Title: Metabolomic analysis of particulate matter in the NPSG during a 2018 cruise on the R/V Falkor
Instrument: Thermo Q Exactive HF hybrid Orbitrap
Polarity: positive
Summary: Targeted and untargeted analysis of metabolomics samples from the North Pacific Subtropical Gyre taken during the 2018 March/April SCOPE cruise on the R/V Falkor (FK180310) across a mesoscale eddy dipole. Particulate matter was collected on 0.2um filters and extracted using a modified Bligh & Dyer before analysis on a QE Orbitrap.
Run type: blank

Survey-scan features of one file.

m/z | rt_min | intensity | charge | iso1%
181.127 | 3.79 | 2.7e5 | - | -
270.133 | 3.79 | 2.7e5 | - | -
289.164 | 3.79 | 5.7e4 | - | -
304.212 | 3.79 | 5.6e4 | - | -
167.118 | 3.79 | 4.6e4 | - | -
228.232 | 3.79 | 4.5e4 | - | -
271.190 | 3.79 | 4.5e4 | - | -
228.159 | 3.79 | 4.5e4 | - | -
240.123 | 3.79 | 4.2e4 | - | -
226.144 | 3.79 | 4.0e4 | - | -
362.181 | 3.79 | 3.8e4 | - | -
284.149 | 3.79 | 3.7e4 | - | -
164.101 | 3.80 | 9.3e4 | - | -
299.185 | 3.80 | 5.2e4 | - | -
259.154 | 3.80 | 5.1e4 | - | -
83.086 | 3.80 | 4.3e4 | - | -
125.091 | 3.80 | 3.9e4 | - | -
300.181 | 3.80 | 3.8e4 | - | -
73.532 | 3.82 | 5.1e4 | - | -
214.107 | 3.82 | 4.4e4 | - | -
189.113 | 3.82 | 4.4e4 | - | -
335.189 | 3.83 | 6.1e4 | - | -
131.070 | 3.85 | 1.3e5 | - | -
396.223 | 3.85 | 6.8e4 | - | -
85.029 | 3.85 | 4.8e4 | - | -
90.055 | 3.85 | 4.5e4 | - | -
338.181 | 3.85 | 4.3e4 | - | -
269.108 | 3.85 | 4.3e4 | - | -
330.191 | 3.85 | 4.3e4 | - | -
329.195 | 3.85 | 3.8e4 | - | -
84.045 | 3.86 | 5.2e4 | - | -
193.133 | 3.88 | 4.2e4 | - | -
313.000 | 3.88 | 4.2e4 | - | -
97.040 | 3.89 | 3.9e4 | - | -
153.102 | 3.91 | 5.1e4 | - | -
452.248 | 3.91 | 4.7e4 | - | -
205.122 | 3.91 | 4.1e4 | - | -
150.103 | 3.91 | 3.8e4 | - | -
85.077 | 3.92 | 8.0e4 | - | -
138.102 | 3.92 | 4.1e4 | - | -
111.056 | 3.94 | 1.9e5 | - | -
117.102 | 3.94 | 4.7e4 | - | -
192.138 | 3.94 | 3.8e4 | - | -
115.087 | 3.95 | 1.2e5 | - | -
214.107 | 3.98 | 3.9e4 | - | -
236.149 | 4.00 | 5.5e4 | - | -
199.041 | 4.00 | 4.7e4 | - | -
106.065 | 4.01 | 5.6e4 | - | -
114.055 | 4.01 | 4.1e4 | - | -
112.062 | 4.03 | 7.8e4 | - | -
234.185 | 4.03 | 7.6e4 | - | -
329.158 | 4.03 | 6.9e4 | - | -
96.056 | 4.03 | 6.1e4 | - | -
62.982 | 4.03 | 5.3e4 | - | -
300.180 | 4.03 | 3.9e4 | - | -
126.103 | 4.03 | 3.6e4 | - | -
97.040 | 4.05 | 5.8e4 | - | -
189.113 | 4.05 | 4.2e4 | - | -
105.045 | 4.08 | 6.5e4 | - | -
267.122 | 4.08 | 5.4e4 | - | -
394.207 | 4.08 | 5.0e4 | - | -
141.113 | 4.09 | 1.2e5 | - | -
396.037 | 4.09 | 6.1e4 | - | -
316.212 | 4.09 | 5.2e4 | - | -
325.164 | 4.09 | 5.0e4 | - | -
199.180 | 4.09 | 4.9e4 | - | -
390.248 | 4.09 | 4.7e4 | - | -
454.264 | 4.09 | 4.3e4 | - | -
151.123 | 4.11 | 9.2e4 | - | -
302.160 | 4.11 | 8.9e4 | - | -
390.212 | 4.11 | 6.6e4 | - | -
272.149 | 4.11 | 6.2e4 | - | -
159.117 | 4.11 | 6.0e4 | - | -
354.212 | 4.11 | 5.2e4 | - | -
220.154 | 4.11 | 4.6e4 | - | -
525.085 | 4.12 | 9.7e4 | - | -
196.091 | 4.12 | 8.6e4 | - | -
332.170 | 4.12 | 7.2e4 | - | -
450.270 | 4.12 | 5.7e4 | - | -
158.081 | 4.12 | 5.1e4 | - | -
177.055 | 4.12 | 4.9e4 | - | -
362.181 | 4.12 | 4.5e4 | - | -
311.020 | 4.12 | 4.3e4 | - | -
433.094 | 4.14 | 7.1e4 | - | -
295.190 | 4.14 | 5.9e4 | - | -
259.154 | 4.14 | 5.1e4 | - | -
126.091 | 4.14 | 5.0e4 | - | -
237.112 | 4.14 | 5.0e4 | - | -
120.032 | 4.15 | 1.7e5 | - | -
271.154 | 4.15 | 1.2e5 | - | -
121.030 | 4.15 | 8.6e4 | - | -
317.159 | 4.15 | 6.5e4 | - | -
313.000 | 4.15 | 5.3e4 | - | -
71.050 | 4.15 | 5.2e4 | - | -
449.089 | 4.17 | 2.4e5 | - | -
150.085 | 4.17 | 8.6e4 | - | -
271.190 | 4.17 | 5.8e4 | - | -
239.021 | 4.17 | 5.3e4 | - | -
198.149 | 4.17 | 5.1e4 | - | -
286.165 | 4.17 | 4.7e4 | - | -
